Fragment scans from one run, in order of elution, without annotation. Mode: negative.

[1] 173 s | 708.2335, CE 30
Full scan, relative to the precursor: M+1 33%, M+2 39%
144.8725: 14
146.8671: 100
310.0413: 12
620.2552: 9
620.2722: 10
622.2644: 11
622.2886: 4
656.2261: 5
656.2491: 12
658.2475: 70

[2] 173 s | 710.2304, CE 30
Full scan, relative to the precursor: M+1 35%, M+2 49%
146.8682: 46
148.8633: 100
423.2962: 23
620.2612: 69
622.2499: 74
624.2294: 24
658.2297: 54
660.2427: 32
660.3762: 22
660.4161: 59

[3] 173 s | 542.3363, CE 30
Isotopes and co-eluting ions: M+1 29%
490.3399: 3
492.3420: 100
506.3188: 3

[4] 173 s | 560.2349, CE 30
224.0734: 4
283.2649: 48
492.3482: 3
508.3398: 100
510.3466: 10
522.2606: 12
524.2579: 33

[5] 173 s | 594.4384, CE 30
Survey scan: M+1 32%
301.2202: 100
520.3322: 8

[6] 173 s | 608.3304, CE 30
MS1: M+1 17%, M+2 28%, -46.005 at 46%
242.0895: 4
331.2633: 54
333.2769: 38
339.3286: 14
520.3418: 8
556.3379: 100
558.3517: 31
558.4315: 64
590.2856: 6

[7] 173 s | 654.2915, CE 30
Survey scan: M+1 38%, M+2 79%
92.9277: 100
130.8888: 19
144.8705: 11
327.2273: 32
546.3448: 39
604.2943: 23
604.3113: 7
604.3366: 18

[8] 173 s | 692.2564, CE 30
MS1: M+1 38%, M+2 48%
130.8905: 52
294.0804: 4
604.2868: 100
606.2921: 42
606.3198: 3
640.2654: 3
642.2576: 10
642.2874: 3

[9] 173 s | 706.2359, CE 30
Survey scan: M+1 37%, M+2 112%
144.8692: 100
310.0350: 28
606.2849: 6
620.2380: 5
620.2645: 28
656.2443: 68
670.1254: 3

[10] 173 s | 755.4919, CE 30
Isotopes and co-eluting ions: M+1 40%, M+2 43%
614.4502: 100
717.4384: 21
719.3862: 3
719.4615: 7

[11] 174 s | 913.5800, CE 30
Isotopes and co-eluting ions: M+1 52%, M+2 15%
913.4531: 2
913.5566: 53
913.5955: 100

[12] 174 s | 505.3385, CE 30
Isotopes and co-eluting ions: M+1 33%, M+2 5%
152.9995: 1
181.0392: 1
237.0666: 2
267.2713: 3
403.2532: 1
403.2708: 2
421.2769: 2
464.3067: 5
464.3325: 1
505.3424: 100

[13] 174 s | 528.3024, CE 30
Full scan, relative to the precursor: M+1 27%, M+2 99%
303.2278: 1
331.2648: 43
349.2665: 2
349.2854: 2
478.2994: 3
528.3015: 100

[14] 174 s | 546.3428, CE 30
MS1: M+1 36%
218.1025: 22
229.1967: 7
236.1131: 11
283.2421: 38
327.2325: 100
494.3585: 21
546.3383: 14

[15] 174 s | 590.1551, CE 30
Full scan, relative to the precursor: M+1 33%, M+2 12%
141.0197: 7
175.0053: 9
198.0334: 48
242.0937: 9
307.1034: 8
323.0801: 100
340.0627: 49
342.1246: 7
465.1081: 15
546.3373: 6

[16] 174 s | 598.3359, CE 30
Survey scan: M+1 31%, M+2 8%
218.1031: 9
236.1141: 4
283.2416: 25
327.2339: 100
328.2365: 7
329.2425: 15
501.2841: 3
546.3447: 62
548.3524: 15

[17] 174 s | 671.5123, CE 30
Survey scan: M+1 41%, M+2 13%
671.5121: 100
671.5840: 1

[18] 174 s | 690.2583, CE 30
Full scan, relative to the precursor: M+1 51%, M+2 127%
128.8915: 16
604.2858: 100
640.2593: 6
671.5254: 10

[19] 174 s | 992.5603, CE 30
992.5660: 100

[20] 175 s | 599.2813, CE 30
218.1047: 9
236.1133: 4
283.2418: 12
284.2467: 23
327.2333: 42
328.2369: 100
329.2400: 6
330.2498: 7
547.3467: 94
549.3589: 10

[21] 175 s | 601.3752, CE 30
285.2437: 27
328.2367: 49
329.2407: 26
330.2494: 100
547.3464: 63
549.3520: 44
549.3677: 19
551.3637: 22
565.2870: 30
596.3555: 36

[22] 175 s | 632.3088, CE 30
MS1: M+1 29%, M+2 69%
283.2401: 7
327.2340: 59
501.2838: 4
546.3427: 100
596.3381: 4

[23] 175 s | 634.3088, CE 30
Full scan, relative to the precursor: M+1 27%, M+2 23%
283.2436: 7
327.2328: 51
501.2851: 5
546.3434: 100
548.3476: 11

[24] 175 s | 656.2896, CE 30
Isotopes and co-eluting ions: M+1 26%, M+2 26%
94.9258: 100
327.2267: 24
327.2423: 43
501.2929: 17
546.3262: 27
546.3534: 40
604.3031: 56
604.3719: 19
606.2993: 80
620.2654: 50

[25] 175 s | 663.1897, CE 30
507.1797: 35
507.1981: 27
521.1779: 75
523.1627: 25
537.1866: 31
566.1526: 40
566.1848: 40
625.1609: 24
625.1884: 100
627.1621: 30

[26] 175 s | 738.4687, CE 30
463.3658: 7
546.3338: 6
596.3350: 13
596.3770: 4
664.4273: 5
686.2568: 4
688.4288: 100
688.5068: 9
702.4454: 4

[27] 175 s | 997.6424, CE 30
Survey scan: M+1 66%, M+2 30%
436.2818: 100
692.4626: 56
997.6379: 13

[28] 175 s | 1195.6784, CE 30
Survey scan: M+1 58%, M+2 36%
546.3506: 33
596.3411: 68
597.3512: 20
598.3326: 27
598.3549: 20
874.6854: 9
1064.6818: 15
1157.7200: 57
1159.5598: 37
1159.7155: 100

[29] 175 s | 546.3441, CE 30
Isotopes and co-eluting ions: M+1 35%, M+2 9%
218.1025: 21
229.1989: 5
236.1150: 7
283.2434: 55
327.2325: 100
494.3655: 14
546.3389: 19

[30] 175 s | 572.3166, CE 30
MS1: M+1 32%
120.0123: 4
218.1051: 6
236.1111: 5
257.2264: 11
301.2159: 100
303.2407: 5
520.3260: 31
522.3242: 7
522.3984: 6
536.2680: 7

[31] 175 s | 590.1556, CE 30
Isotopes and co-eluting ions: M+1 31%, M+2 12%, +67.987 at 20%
175.0061: 10
198.0327: 84
242.0977: 9
296.0729: 18
307.1065: 10
323.0808: 100
340.0600: 83
342.1191: 11
465.1086: 12
590.1552: 74

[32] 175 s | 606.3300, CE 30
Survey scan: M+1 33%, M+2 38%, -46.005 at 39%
283.2396: 12
301.2139: 8
327.2340: 39
331.2639: 76
501.2768: 3
520.3290: 11
546.3499: 28
556.3406: 100

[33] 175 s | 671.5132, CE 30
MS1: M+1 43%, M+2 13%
659.5001: 1
671.5145: 100

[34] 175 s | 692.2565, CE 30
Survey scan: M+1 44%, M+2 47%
128.8913: 4
130.8911: 43
595.2052: 4
604.2895: 100
606.2903: 93
640.2721: 7
642.2443: 5
671.5143: 18

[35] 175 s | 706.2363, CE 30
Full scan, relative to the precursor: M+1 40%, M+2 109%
144.8713: 100
310.0346: 12
611.1872: 3
620.2371: 4
620.2728: 40
656.2436: 91

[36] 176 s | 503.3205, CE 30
78.9603: 6
152.9914: 98
156.0013: 8
174.0213: 52
284.2642: 100
419.2463: 40
467.2241: 28
467.3212: 57

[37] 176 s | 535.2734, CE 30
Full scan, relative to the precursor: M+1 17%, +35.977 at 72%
164.0709: 3
301.9830: 4
394.2462: 10
491.2536: 100
491.2772: 51
499.2447: 44
535.2698: 40

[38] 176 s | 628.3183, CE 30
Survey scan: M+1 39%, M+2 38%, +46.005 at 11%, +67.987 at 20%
200.0470: 29
236.1149: 26
327.2356: 30
329.2462: 15
341.2188: 15
552.3079: 65
554.3078: 33
578.3336: 100
578.4529: 27
598.3477: 34

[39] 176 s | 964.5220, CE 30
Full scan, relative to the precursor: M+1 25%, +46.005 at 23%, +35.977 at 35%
964.4299: 10
964.5388: 100
964.5925: 2
964.6108: 8

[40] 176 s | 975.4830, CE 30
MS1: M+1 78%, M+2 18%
881.4831: 8
921.4682: 1
939.4978: 2
939.5322: 1
957.5653: 1
964.5302: 3
975.4927: 100

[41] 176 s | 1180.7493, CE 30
597.3355: 1
657.5115: 2
975.4778: 2
975.4981: 1
1092.6241: 2
1144.6096: 2
1144.7489: 1
1144.7880: 7
1180.7622: 100

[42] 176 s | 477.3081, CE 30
152.9967: 7
237.0646: 4
239.2364: 5
267.2709: 2
375.2348: 5
393.2383: 6
403.2667: 4
441.3127: 5
464.3169: 30
477.3086: 100

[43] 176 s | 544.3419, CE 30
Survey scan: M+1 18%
492.3458: 35
494.3607: 100

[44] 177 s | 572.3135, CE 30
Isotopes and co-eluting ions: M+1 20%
120.0114: 4
218.1038: 7
236.1105: 4
257.2261: 11
301.2171: 100
302.2180: 4
303.2263: 12
520.3264: 30
522.3259: 7
536.2601: 6

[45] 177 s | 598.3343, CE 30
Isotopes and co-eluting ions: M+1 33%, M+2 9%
218.1031: 11
236.1151: 4
283.2430: 26
327.2334: 100
328.2367: 8
329.2444: 18
501.2849: 4
546.3452: 67
548.3520: 19

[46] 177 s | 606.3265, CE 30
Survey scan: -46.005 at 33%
242.0811: 6
257.2246: 11
301.2115: 27
327.2304: 5
329.2517: 7
331.2635: 83
475.2749: 7
520.3255: 44
554.3212: 18
556.3401: 100

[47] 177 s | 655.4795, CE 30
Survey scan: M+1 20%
92.9294: 1
140.0099: 1
520.3502: 1
655.4824: 100

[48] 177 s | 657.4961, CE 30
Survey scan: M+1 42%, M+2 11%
140.0120: 1
657.4988: 100

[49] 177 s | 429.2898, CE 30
147.0477: 5
164.0720: 10
182.0471: 6
190.0533: 36
267.1177: 6
273.1218: 8
317.1172: 5
347.1261: 100
393.1197: 4
399.2881: 8

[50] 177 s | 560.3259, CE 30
199.9551: 4
283.2645: 40
508.3422: 48
510.3398: 6
522.2580: 59
524.2605: 100

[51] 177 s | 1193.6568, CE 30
546.3456: 46
596.3389: 95
596.3883: 4
657.5094: 10
658.5058: 12
1107.6921: 4
1157.7073: 100

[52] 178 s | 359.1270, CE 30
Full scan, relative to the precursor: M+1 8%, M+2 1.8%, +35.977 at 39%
59.0157: 100
130.0886: 34
167.1305: 61
211.1115: 17
216.0674: 35
233.1285: 72
253.1156: 94
313.1275: 42

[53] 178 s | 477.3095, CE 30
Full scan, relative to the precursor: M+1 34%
78.9585: 3
152.9957: 13
237.0675: 8
239.2409: 5
375.2249: 5
375.2408: 2
393.2484: 5
447.2681: 3
475.7963: 2
477.3078: 100

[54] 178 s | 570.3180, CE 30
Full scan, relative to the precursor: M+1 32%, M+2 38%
218.1037: 6
257.2280: 11
301.2174: 100
520.3297: 36

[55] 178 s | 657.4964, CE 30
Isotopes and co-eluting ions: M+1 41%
140.0118: 1
657.4991: 100

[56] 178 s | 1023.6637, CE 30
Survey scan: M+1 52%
462.2960: 54
657.4976: 100

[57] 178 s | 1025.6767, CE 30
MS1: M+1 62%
464.3145: 100
1025.6864: 33

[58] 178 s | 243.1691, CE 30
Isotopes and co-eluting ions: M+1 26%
96.9596: 100

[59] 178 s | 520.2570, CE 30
73.0290: 5
196.0372: 7
218.1123: 5
236.1078: 8
257.2221: 13
257.2312: 14
301.2190: 100
462.2968: 47
484.1488: 8
520.2498: 11

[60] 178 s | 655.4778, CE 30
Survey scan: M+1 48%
92.9296: 1
140.0121: 1
653.3910: 1
655.4847: 100

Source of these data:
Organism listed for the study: Galaxea fascicularis, Clavularia inflata
MS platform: ABI Sciex 6600 TripleTOF
This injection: treatment: heat stress (33 °C); method: HILIC, negative mode; time: 72 h; material: whole coral holobiont; chromatography: HILIC; ACQUITY UPLC BEH Amide (100 x 2.1mm,1.7um)
Dataset: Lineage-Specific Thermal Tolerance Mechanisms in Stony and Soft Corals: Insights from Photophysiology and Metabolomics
